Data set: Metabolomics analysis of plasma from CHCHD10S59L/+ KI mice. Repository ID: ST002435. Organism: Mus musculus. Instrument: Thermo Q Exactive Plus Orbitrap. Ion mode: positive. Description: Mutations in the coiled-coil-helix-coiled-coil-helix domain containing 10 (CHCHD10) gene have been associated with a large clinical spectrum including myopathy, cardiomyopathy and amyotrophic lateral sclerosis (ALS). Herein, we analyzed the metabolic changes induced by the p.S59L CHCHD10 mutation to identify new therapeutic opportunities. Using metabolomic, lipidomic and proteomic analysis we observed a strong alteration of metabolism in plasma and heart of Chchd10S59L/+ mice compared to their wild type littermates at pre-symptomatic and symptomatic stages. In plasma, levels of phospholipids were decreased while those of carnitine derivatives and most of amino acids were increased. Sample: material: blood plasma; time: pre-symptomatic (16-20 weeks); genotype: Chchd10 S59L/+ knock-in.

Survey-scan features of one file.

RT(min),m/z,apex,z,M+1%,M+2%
9.02,291.908,5.2e5,-,-,-
9.02,618.378,3.7e5,1,28,-
9.02,173.092,1.8e6,1,8,-
9.02,262.129,1.7e6,-,-,-
9.02,803.558,8.1e5,1,43,13
9.02,312.112,5.2e5,1,16,-
9.02,155.082,5.1e5,-,-,-
9.02,664.420,3.5e5,-,-,-
9.03,638.441,1.8e6,1,40,9
9.03,276.145,6.7e5,-,-,-
9.03,337.140,4.1e5,-,-,-
9.03,164.092,3.8e5,-,-,-
9.04,146.981,1.9e6,-,-,-
9.04,294.155,8.0e5,1,17,-
9.04,243.109,4.6e5,-,-,-
9.04,344.219,2.4e6,1,17,3
9.04,624.389,2.3e6,1,35,8
9.04,339.167,4.8e5,-,-,-
9.04,276.181,3.8e5,-,-,-
9.04,445.828,4.1e5,-,-,-
9.06,216.073,2.0e6,1,7,-
9.06,596.384,6.5e5,-,-,-
9.06,156.041,4.7e5,-,-,-
9.06,497.160,3.5e5,1,25,-
9.07,103.956,4.9e5,-,-,-
9.08,120.066,1.0e6,-,-,-
9.08,142.948,4.9e5,-,-,-
9.09,121.967,5.6e5,-,-,-
9.10,133.069,1.4e6,-,-,-
9.11,166.087,1.3e6,-,-,-
9.11,202.083,8.1e5,1,7,-
9.11,608.467,2.0e6,1,38,10
9.11,112.076,6.7e5,-,-,-
9.11,114.056,5.4e5,-,-,-
9.11,68.050,4.9e5,-,-,-
9.12,575.418,1.7e6,1,35,7
9.12,622.373,1.1e6,1,31,8
9.12,154.050,6.5e5,-,-,-
9.12,247.058,4.7e5,-,-,-
9.12,331.224,3.9e5,1,25,-
9.13,552.404,1.9e6,-,-,-
9.14,143.082,7.5e5,-,-,-
9.14,81.046,4.5e5,-,-,-
9.14,158.962,4.0e5,-,-,-
9.14,159.077,4.0e5,-,-,-
9.14,69.046,3.5e5,-,-,-
9.14,173.093,2.3e6,-,-,-
9.14,189.087,2.3e6,-,-,-
9.14,171.077,1.9e6,-,-,-
9.14,223.989,1.7e6,-,-,-
9.14,303.885,1.5e6,-,-,-
9.14,500.840,1.5e6,1,40,19
9.14,523.856,1.4e6,1,44,23
9.14,111.056,1.3e6,-,-,-
9.14,153.066,1.1e6,-,-,-
9.14,139.988,9.5e5,-,-,-
9.14,114.067,7.1e5,-,-,-
9.14,527.851,7.0e5,1,37,-
9.14,249.109,6.4e5,-,-,-
9.14,238.928,6.4e5,-,-,-
9.14,186.957,6.3e5,-,-,-
9.14,141.066,6.1e5,-,-,-
9.14,201.087,6.0e5,-,-,-
9.14,128.951,6.0e5,-,-,-
9.14,504.835,5.9e5,1,34,12
9.14,200.973,5.5e5,-,-,-
9.14,359.912,5.2e5,1,21,-
9.14,169.978,5.1e5,-,-,-
9.14,486.824,4.9e5,1,26,40
9.14,382.928,4.9e5,-,-,-
9.14,182.962,4.1e5,-,-,-
9.14,141.984,3.7e5,-,-,-
9.14,518.851,3.7e5,1,38,-
9.14,116.972,3.6e5,-,-,-
9.14,113.072,3.6e5,-,-,-
9.15,482.830,9.5e5,1,42,29
9.15,541.867,6.3e5,1,42,16
9.15,216.098,1.2e6,1,9,-
9.15,553.407,5.7e5,1,20,-
9.16,141.959,1.6e6,-,-,-
9.16,170.118,1.6e6,-,-,-
9.16,113.964,7.2e5,-,-,-
9.16,159.970,5.4e5,-,-,-
9.16,188.129,4.6e5,-,-,-
9.16,234.957,4.5e5,-,-,-
9.16,154.991,4.1e5,-,-,-
9.17,276.120,2.3e6,1,12,-
9.17,203.103,1.1e6,-,-,-
9.17,321.130,7.7e5,-,-,-
9.17,245.114,5.9e5,1,15,-
9.17,215.103,5.0e5,-,-,-
9.17,172.957,4.3e5,-,-,-
9.17,217.082,3.8e5,-,-,-
9.17,337.125,3.6e5,-,-,-
9.18,231.098,9.8e5,-,-,-
9.18,233.114,7.0e5,-,-,-
9.18,178.071,6.9e5,-,-,-
9.18,330.203,6.0e5,-,-,-
9.18,125.071,5.2e5,-,-,-
9.18,185.093,4.6e5,-,-,-
